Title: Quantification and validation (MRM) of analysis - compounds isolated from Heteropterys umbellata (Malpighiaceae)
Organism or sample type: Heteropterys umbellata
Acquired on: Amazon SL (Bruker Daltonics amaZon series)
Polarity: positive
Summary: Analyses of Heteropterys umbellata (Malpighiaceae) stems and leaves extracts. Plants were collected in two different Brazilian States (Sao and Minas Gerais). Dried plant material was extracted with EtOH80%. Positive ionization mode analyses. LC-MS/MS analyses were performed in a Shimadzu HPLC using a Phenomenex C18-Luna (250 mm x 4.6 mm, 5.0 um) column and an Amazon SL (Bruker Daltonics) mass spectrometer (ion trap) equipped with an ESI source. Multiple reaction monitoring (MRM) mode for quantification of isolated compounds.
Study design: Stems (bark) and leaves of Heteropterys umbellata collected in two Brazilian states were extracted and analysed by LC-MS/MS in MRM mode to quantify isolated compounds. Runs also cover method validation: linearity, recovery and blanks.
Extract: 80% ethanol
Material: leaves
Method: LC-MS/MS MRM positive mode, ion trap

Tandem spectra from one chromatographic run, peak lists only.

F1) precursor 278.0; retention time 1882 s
mz,intensity
276.2,18
276.5,16
278.1,100
278.2,10

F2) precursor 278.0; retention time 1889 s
mz,intensity
275.7,10
276.1,45
276.5,36
278.2,100

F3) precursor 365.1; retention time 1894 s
mz,intensity
363.3,44
364.7,7
365.1,100

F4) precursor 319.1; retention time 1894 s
mz,intensity
317.3,48
319.2,100

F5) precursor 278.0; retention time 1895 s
mz,intensity
275.8,34
276.1,100
276.5,22
278.2,79

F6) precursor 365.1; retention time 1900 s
mz,intensity
363.0,8
363.3,34
364.7,6
365.1,100
365.4,21

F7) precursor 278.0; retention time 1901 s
mz,intensity
275.8,20
276.1,100
278.2,81

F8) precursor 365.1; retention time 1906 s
mz,intensity
363.0,15
365.1,100
365.3,53

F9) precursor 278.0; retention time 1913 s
mz,intensity
276.0,13
276.2,16
278.2,100

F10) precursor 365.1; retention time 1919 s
mz,intensity
363.2,61
365.1,100

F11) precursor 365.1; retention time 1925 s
mz,intensity
363.1,43
365.2,100

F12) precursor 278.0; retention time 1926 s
mz,intensity
276.1,44
276.3,6
278.2,100

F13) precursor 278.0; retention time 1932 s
mz,intensity
276.1,37
278.0,100
278.2,23

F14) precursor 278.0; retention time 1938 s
mz,intensity
276.1,32
278.1,100

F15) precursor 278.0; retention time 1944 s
mz,intensity
275.3,7
276.1,33
278.1,100

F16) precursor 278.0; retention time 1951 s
mz,intensity
275.3,9
276.1,76
278.1,100

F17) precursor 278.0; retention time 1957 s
mz,intensity
276.1,78
278.1,100

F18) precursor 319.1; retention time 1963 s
mz,intensity
317.2,100
319.2,8

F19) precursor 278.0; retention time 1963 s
mz,intensity
276.2,23
278.1,100
278.3,15

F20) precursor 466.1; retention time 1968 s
mz,intensity
465.3,100
466.1,4
466.4,38

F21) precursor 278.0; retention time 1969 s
mz,intensity
277.1,100
277.4,1
278.2,30
278.2,3

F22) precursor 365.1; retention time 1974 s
mz,intensity
363.1,14
365.2,100
365.3,16

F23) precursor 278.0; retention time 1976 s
mz,intensity
276.1,100
278.0,20
278.2,32

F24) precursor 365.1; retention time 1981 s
mz,intensity
364.1,3
364.5,34
365.2,100
365.3,12

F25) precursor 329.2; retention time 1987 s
mz,intensity
78.7,13
99.3,21
111.4,20
113.4,26
123.2,29
137.2,43
171.1,26
181.9,16
183.2,43
191.1,19
197.2,34
252.9,17
255.2,36
256.1,24
264.2,15
268.0,18
271.2,24
272.3,27
277.0,15
281.1,14
295.1,35
309.3,17
310.1,37
311.1,32
313.2,37
325.4,14
329.1,100
329.4,25

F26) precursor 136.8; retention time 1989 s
mz,intensity
95.5,8
109.4,11
135.2,100

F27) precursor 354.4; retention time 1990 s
mz,intensity
123.3,7
129.2,4
165.2,3
191.0,4
193.1,5
209.0,4
235.1,6
235.6,5
236.1,4
241.1,7
241.5,3
251.3,3
259.1,5
265.1,7
293.1,3
295.0,8
307.2,4
313.2,10
317.3,6
319.1,4
331.3,100
331.8,16
332.3,13
333.2,5
335.3,11
337.2,7
354.3,26
354.6,5

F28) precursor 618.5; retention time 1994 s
mz,intensity
193.1,77
209.1,40
211.1,53
223.1,35
237.0,47
252.9,56
285.1,51
293.0,36
295.2,43
311.1,47
313.1,39
314.1,54
321.1,47
325.1,47
329.2,41
339.2,72
345.1,57
351.3,34
355.2,43
357.2,100
381.2,34
397.1,62
443.2,34
511.5,39
515.3,41
558.2,46
585.2,37
609.3,37

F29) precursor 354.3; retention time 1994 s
mz,intensity
101.4,8
111.3,6
113.3,5
125.4,6
150.9,4
167.1,7
168.1,4
181.3,4
193.0,9
209.0,7
212.9,6
221.1,5
223.2,7
238.1,6
239.1,4
281.1,7
294.1,5
295.1,10
307.2,7
309.2,9
313.3,13
321.2,12
331.3,100
331.7,10
332.4,12
335.2,38
336.3,7
354.3,23

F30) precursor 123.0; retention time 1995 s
mz,intensity
95.5,1
95.9,1
123.3,100

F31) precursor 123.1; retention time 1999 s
mz,intensity
122.3,3
123.3,100

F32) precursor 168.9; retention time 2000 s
mz,intensity
83.7,4
109.3,100
109.8,11
110.4,8
111.3,4
121.2,4
123.3,27
123.8,4
124.4,4
127.2,4
141.1,6
149.1,3
150.1,9
151.1,39
151.5,5
167.1,42

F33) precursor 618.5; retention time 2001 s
mz,intensity
189.2,32
197.1,63
209.0,51
239.1,39
255.1,98
267.1,50
279.2,34
281.0,41
282.1,44
283.1,63
295.2,33
297.1,54
309.1,72
311.1,38
327.1,69
339.2,50
357.1,100
369.1,73
397.1,49
415.1,38
429.2,33
440.5,31
487.3,51
541.3,35
544.3,31
559.2,41
582.4,33
600.3,76

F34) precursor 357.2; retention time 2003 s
mz,intensity
210.1,16
284.1,93
284.5,6
294.1,76
294.5,5
323.1,39
323.5,4
325.2,100
325.7,7

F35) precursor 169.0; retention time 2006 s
mz,intensity
108.3,6
109.4,100
109.8,12
110.3,6
111.4,5
112.2,3
113.3,4
122.3,3
123.3,21
123.6,5
124.3,6
127.2,8
133.3,2
140.6,3
141.1,14
150.2,7
151.1,33
151.5,5
169.1,3

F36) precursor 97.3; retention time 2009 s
mz,intensity
96.6,21
97.5,100

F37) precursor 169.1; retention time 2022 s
mz,intensity
81.7,3
109.4,100
109.8,12
110.2,2
110.7,2
111.3,2
123.3,15
123.7,6
141.3,15
149.4,5
150.2,2
151.1,24
151.5,7
152.1,3

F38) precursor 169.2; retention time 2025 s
mz,intensity
81.7,8
85.4,2
94.4,4
109.4,100
109.9,12
110.4,9
111.4,5
112.2,4
113.3,7
117.8,4
123.3,21
123.7,3
124.2,2
125.2,2
141.2,17
150.2,6
151.1,19
161.1,8

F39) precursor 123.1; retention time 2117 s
mz,intensity
95.4,1
95.9,1
123.2,100
